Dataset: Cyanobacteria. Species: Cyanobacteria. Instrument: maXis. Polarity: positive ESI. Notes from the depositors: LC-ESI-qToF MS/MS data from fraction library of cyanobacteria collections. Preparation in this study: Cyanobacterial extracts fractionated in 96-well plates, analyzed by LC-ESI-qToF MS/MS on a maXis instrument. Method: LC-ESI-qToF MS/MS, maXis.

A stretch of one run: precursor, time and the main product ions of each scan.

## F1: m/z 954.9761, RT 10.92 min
strong (>30%): 522.5950 523.5969
medium (5-30%): 163.0881 219.1702 226.9499 306.1691 325.0493 325.0852 430.9088 454.8783 455.3051 455.3411 519.3543 523.5532 524.6068 540.8927 670.7350 952.5928

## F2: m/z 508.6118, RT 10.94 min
strong (>30%): 95.0903 177.1163 182.8616 218.9201 227.1308 232.0517 255.2907 282.3235 296.3156 316.7968 347.3409 353.2693 440.1575 441.3001 442.3047 444.2963 467.3909 505.2881

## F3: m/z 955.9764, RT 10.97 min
strong (>30%): 522.5956 523.6019
medium (5-30%): 150.1286 226.9527 244.0914 288.0804 379.9092 380.1397 456.3104 522.3867 523.6696 524.5958 525.3559 553.2370 578.2656 693.4561 867.5916 953.6709

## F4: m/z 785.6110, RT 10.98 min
strong (>30%): 404.2413 531.3402 532.3463
medium (5-30%): 158.9647 226.9517 405.2446 406.2453 533.3481
weak (<5%): 137.0571 249.1473 386.2345 419.3062 531.2642 652.8562 783.5410

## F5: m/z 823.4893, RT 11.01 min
strong (>30%): 535.2707
medium (5-30%): 122.8323 137.0946 171.0284 293.1598 311.9357 362.9280 382.1338 384.2842 430.9110 455.3132 536.2786 601.9437 610.7249 671.3619 685.4597 787.4847 821.5970

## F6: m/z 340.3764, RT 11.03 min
strong (>30%): 108.0874 142.1239 147.0652 154.1347 156.1374 172.1675 192.1453 211.2047 230.1196 275.2334 279.1433 298.3134 305.1647 324.3010 326.1744 327.2016 331.2979 338.3511

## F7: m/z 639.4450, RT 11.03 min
strong (>30%): 144.0043 160.1187 200.9554 243.0818 362.9356 363.2110 368.9489 384.2137 387.2623 505.2581 546.2550 553.2966 569.3041 593.4634 636.4383 637.1881 637.3147 637.4576

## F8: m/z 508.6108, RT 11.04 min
strong (>30%): 155.0642 165.0913 227.1333 282.3107 340.2242 441.2976
medium (5-30%): 200.9498 272.1424 283.1775 286.3173 291.2444 353.2640 357.1644 437.2297 439.7746 471.1037 478.2836 500.6969

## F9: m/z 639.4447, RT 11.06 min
strong (>30%): 170.0873 171.0619 200.9511 252.2098 277.1284 283.2629 311.2912 314.2910 315.1453 351.2428 387.2566 569.3129 570.3237 595.4763 637.3005 637.3976 637.4413 637.5042

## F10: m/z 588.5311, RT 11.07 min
strong (>30%): 151.9729 172.0733 173.0771 184.8884 242.0711 263.1599 297.2520 349.1833 387.1757 421.1684 455.3091 467.3528 499.9262 525.2842 570.5064 585.4675 585.5436 586.4703

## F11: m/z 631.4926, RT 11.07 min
strong (>30%): 125.0453 158.9637 224.8906 226.9490 245.1647 362.9237 430.9178 498.8939 544.4337 595.8503 614.5096 628.4826 629.4576
medium (5-30%): 151.1130 265.9533 294.9747 465.1883 559.2670

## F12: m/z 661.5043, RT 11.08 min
strong (>30%): 349.1985 350.2001
medium (5-30%): 99.0488 215.1414 226.9478 252.8739 313.2708 314.2772 351.1963 352.2033 405.2236 406.2254 421.1664 498.8988 658.3760 659.4531 659.5439 659.9365
